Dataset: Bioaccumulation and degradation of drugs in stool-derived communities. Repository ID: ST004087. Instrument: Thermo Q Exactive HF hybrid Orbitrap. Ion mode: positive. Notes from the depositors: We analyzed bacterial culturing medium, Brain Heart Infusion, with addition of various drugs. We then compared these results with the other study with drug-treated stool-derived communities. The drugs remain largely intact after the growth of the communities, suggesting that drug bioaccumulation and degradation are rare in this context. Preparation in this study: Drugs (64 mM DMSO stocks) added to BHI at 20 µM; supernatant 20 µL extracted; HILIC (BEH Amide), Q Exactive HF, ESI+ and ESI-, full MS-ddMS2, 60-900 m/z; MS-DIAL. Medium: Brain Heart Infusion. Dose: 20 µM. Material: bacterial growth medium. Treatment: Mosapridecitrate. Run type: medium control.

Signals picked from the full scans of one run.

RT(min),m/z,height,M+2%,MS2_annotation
0.43,154.990,7.0e6,-,
0.43,84.081,6.2e6,-,
0.43,461.295,5.1e6,-,
0.43,422.164,1.1e9,31,Mosapride; C21H25ClFN3O3 [M+H]+
0.43,211.144,1.0e8,-,
0.43,98.512,2.3e7,-,
0.43,328.915,2.1e7,13,
0.43,352.095,1.9e7,-,
0.43,287.889,1.5e7,9,
0.43,105.539,1.2e7,-,
0.43,132.102,1.2e7,-,
0.43,198.032,1.1e7,-,
0.43,345.053,1.1e7,-,
0.43,170.000,1.1e7,38,
0.43,102.128,8.1e6,-,C6H16N+
0.43,105.542,8.1e6,-,
0.43,305.899,7.4e6,12,
0.43,111.092,6.1e6,-,
0.43,167.118,5.4e6,-,
0.44,245.129,6.6e7,1,
0.44,197.129,4.1e7,-,
0.44,338.080,8.0e6,-,
0.44,60.045,6.2e6,-,
0.45,105.037,9.9e6,-,
0.45,144.048,7.3e6,-,
0.45,156.102,7.2e6,-,C8H14NO2+
0.45,284.139,5.7e6,-,
0.45,229.101,2.6e7,-,
0.45,152.071,8.3e6,-,C8H10NO2+
0.46,165.102,1.2e7,-,C9H13N2O+
0.46,153.102,1.2e7,-,C8H13N2O+
0.47,142.086,1.2e7,-,
0.47,96.045,5.7e6,-,
0.50,144.982,1.5e7,-,
0.50,125.071,5.3e6,-,C6H9N2O+
0.51,241.155,1.3e7,-,C12H21N2O3+
0.51,96.045,5.1e6,-,
0.52,110.020,1.1e7,-,
0.52,202.144,6.8e6,-,C10H20NO3+
0.53,139.087,3.9e7,-,C7H11N2O+
0.53,93.037,2.5e7,4,
0.53,132.102,1.4e7,-,
0.53,195.113,1.4e7,-,C10H15N2O2+
0.53,309.087,4.8e6,-,
0.54,86.060,2.6e7,-,
0.54,79.022,2.5e7,-,
0.54,430.201,1.4e7,3,C19H32N3O6S+
0.54,227.139,9.3e6,-,C11H19N2O3+
0.54,114.055,7.7e6,-,C5H8NO2+
0.54,181.097,5.8e6,-,C9H13N2O2+
0.55,100.076,1.0e8,-,
0.55,384.213,4.9e6,-,
0.56,219.973,6.4e7,3,
0.56,81.017,4.1e7,-,
0.56,422.164,2.8e7,32,Mosapride; C21H25ClFN3O3 [M+H]+
0.56,178.946,1.8e7,-,
0.56,261.124,1.4e7,-,cyclo(tyrosyl-prolyl); C14H16N2O3 [M+H]+
0.56,361.048,6.4e6,-,
0.56,128.514,4.9e6,-,
0.56,80.025,4.5e7,-,
0.57,126.494,6.2e6,-,
0.57,135.500,5.1e6,-,
0.57,79.034,4.1e7,-,
0.58,79.016,8.0e6,-,
0.58,258.955,6.6e6,-,
0.58,80.028,6.2e6,-,
0.58,157.043,5.6e6,-,
0.60,144.988,2.9e7,-,
0.60,254.965,5.3e6,-,
0.61,79.022,5.7e9,6,
0.61,256.960,7.9e7,-,
0.61,80.021,5.5e7,-,
0.61,63.998,2.9e7,-,
0.61,61.011,2.6e7,-,
0.61,101.003,5.5e6,-,
0.61,157.035,8.4e8,10,C4H13O2S2+
0.61,158.035,1.3e7,-,
0.61,120.048,1.0e7,-,
0.63,79.022,5.0e9,-,
0.64,123.056,9.4e7,-,Nicotinamide; C6H6N2O [M+H]+
0.65,81.018,2.9e8,-,
0.65,273.950,5.6e6,-,
0.66,80.025,1.2e8,-,
0.66,110.060,3.6e7,-,C6H8NO+
0.66,79.010,9.8e6,-,
0.68,261.124,2.4e7,-,cyclo(tyrosyl-prolyl); C14H16N2O3 [M+H]+
0.68,79.026,1.0e7,-,
0.68,80.025,6.2e7,-,
0.68,183.113,6.7e6,-,C9H15N2O2+
0.69,169.097,7.1e6,-,C8H13N2O2+
0.69,167.082,5.8e6,-,C8H11N2O2+
0.69,218.139,4.8e6,-,C10H20NO4+
0.70,199.108,8.2e6,-,
0.70,126.055,9.6e6,-,C6H8NO2+
0.70,236.963,4.9e6,-,
0.71,79.022,2.0e9,6,
0.72,86.060,3.1e7,-,
0.72,146.081,2.6e7,-,C6H12NO3+
0.72,155.082,7.6e6,-,
0.74,79.019,5.3e6,-,
0.75,193.170,8.9e6,-,C12H21N2+
0.76,102.128,8.2e6,-,C6H16N+
0.76,86.061,7.4e6,-,
0.78,179.154,1.5e7,-,
0.78,314.208,1.3e7,1,
0.78,140.071,1.0e7,-,C7H10NO2+
0.78,141.959,8.4e6,-,
0.78,98.060,7.9e6,-,
0.78,182.129,7.9e6,-,
0.78,205.170,5.2e6,-,C13H21N2+
0.78,169.076,5.2e6,-,
0.80,182.985,2.9e7,-,
0.81,213.139,8.3e6,12,C14H17N2+
0.81,110.020,5.6e6,-,
0.82,165.139,2.5e7,-,C10H17N2+
0.84,191.154,9.5e6,-,C12H19N2+
0.84,293.113,7.5e6,-,
0.84,124.087,6.0e6,-,C6H10N3+
0.84,199.123,1.1e7,-,C13H15N2+
0.84,185.092,7.1e6,-,
0.85,250.116,7.8e6,-,
0.85,157.097,6.5e6,-,C7H13N2O2+
0.87,298.097,8.5e7,4,5'-methylthioadenosine; C11H15N5O3S [M+H]+
0.87,81.017,6.9e6,-,
0.89,228.134,5.7e7,-,C10H18N3O3+
0.89,151.123,3.7e7,-,C9H15N2+
0.89,211.108,1.1e7,-,C10H15N2O3+
0.89,132.102,1.0e7,-,C6H14NO2+
0.89,213.123,6.8e6,-,C10H17N2O3+
0.89,124.087,6.8e6,-,C6H10N3+
0.90,79.022,1.1e8,-,
0.92,243.134,9.7e6,-,C11H19N2O4+
0.92,262.119,6.2e6,-,C13H16N3O3+
0.93,185.107,1.1e7,-,C12H13N2+
0.94,186.076,6.7e6,-,C8H12NO4+
0.95,124.087,7.2e6,-,C6H10N3+
0.95,61.040,5.2e6,-,
0.95,220.118,6.4e7,1,pantothenic acid; C9H17NO5 [M+H]+
0.96,183.092,6.1e6,-,
0.97,242.100,6.3e6,-,
0.99,242.150,6.9e7,2,
1.00,199.108,3.8e7,-,C9H15N2O3+
1.00,264.132,1.3e7,-,
1.01,411.261,2.3e7,3,C20H35N4O5+
1.01,132.102,2.3e7,-,C6H14NO2+
1.01,225.123,1.4e7,-,C11H17N2O3+
1.01,175.108,1.2e7,-,
1.01,330.203,1.2e7,-,C15H28N3O5+
1.01,86.097,6.7e6,-,
1.01,255.006,5.4e6,11,
1.03,276.134,6.9e6,-,C14H18N3O3+
1.03,185.092,1.1e7,-,C8H13N2O3+
1.03,427.255,8.3e6,-,C20H35N4O6+
1.04,124.040,3.6e7,-,C6H6NO2+
1.06,214.119,1.3e7,-,C9H16N3O3+
1.06,102.128,1.0e7,-,C6H16N+
1.07,227.103,4.4e7,1,
1.08,209.092,8.6e6,-,C10H13N2O3+
1.08,246.091,5.4e6,-,C9H16N3O3S+
1.09,79.022,6.0e7,-,
1.09,140.082,8.1e6,-,C6H10N3O+
1.09,124.087,7.5e6,-,C6H10N3+
1.10,150.078,6.8e6,-,
1.11,229.119,5.0e6,-,C10H17N2O4+
1.13,132.102,1.1e7,-,C6H14NO2+
1.13,195.149,5.8e6,-,C11H19N2O+
1.14,170.081,2.3e7,2,C8H12NO3+
1.14,178.134,1.1e7,-,C10H16N3+
1.14,171.077,6.4e6,-,
1.14,158.081,4.9e6,-,C7H12NO3+
1.15,213.106,7.3e6,-,
1.16,226.119,1.8e7,-,C10H16N3O3+
1.17,212.103,7.1e7,-,C9H14N3O3+
1.17,79.022,5.9e7,-,
1.17,195.077,2.8e7,-,C9H11N2O3+
1.17,123.092,8.4e6,-,C7H11N2+
1.18,184.108,1.3e7,-,C8H14N3O2+
1.20,245.096,6.7e7,4,C10H17N2O3S+
1.20,137.107,4.5e7,-,C8H13N2+
1.20,181.097,8.8e6,-,C9H13N2O2+
1.20,290.153,4.9e6,6,C12H24N3O3S+
1.20,282.120,4.8e6,-,
1.21,132.102,1.2e7,-,
1.21,149.108,1.0e7,-,C9H13N2+
1.21,124.087,9.5e6,-,C6H10N3+
1.21,88.113,6.7e6,-,C5H14N+
1.23,124.087,9.3e6,-,C6H10N3+
1.24,79.022,4.8e7,-,
1.24,228.135,8.2e6,-,C10H18N3O3+
1.25,276.135,4.3e7,-,C14H18N3O3+
1.25,147.077,7.9e6,-,
1.27,86.061,1.0e7,-,
1.28,132.102,1.1e7,-,C6H14NO2+
1.29,206.103,1.6e7,1,C8H16NO5+
1.29,124.087,9.9e6,-,
1.31,79.022,3.8e7,-,
1.33,183.113,7.3e6,-,
1.36,123.092,3.2e7,-,C7H11N2+
1.36,167.118,6.3e6,-,C9H15N2O+
1.38,124.087,1.1e7,-,
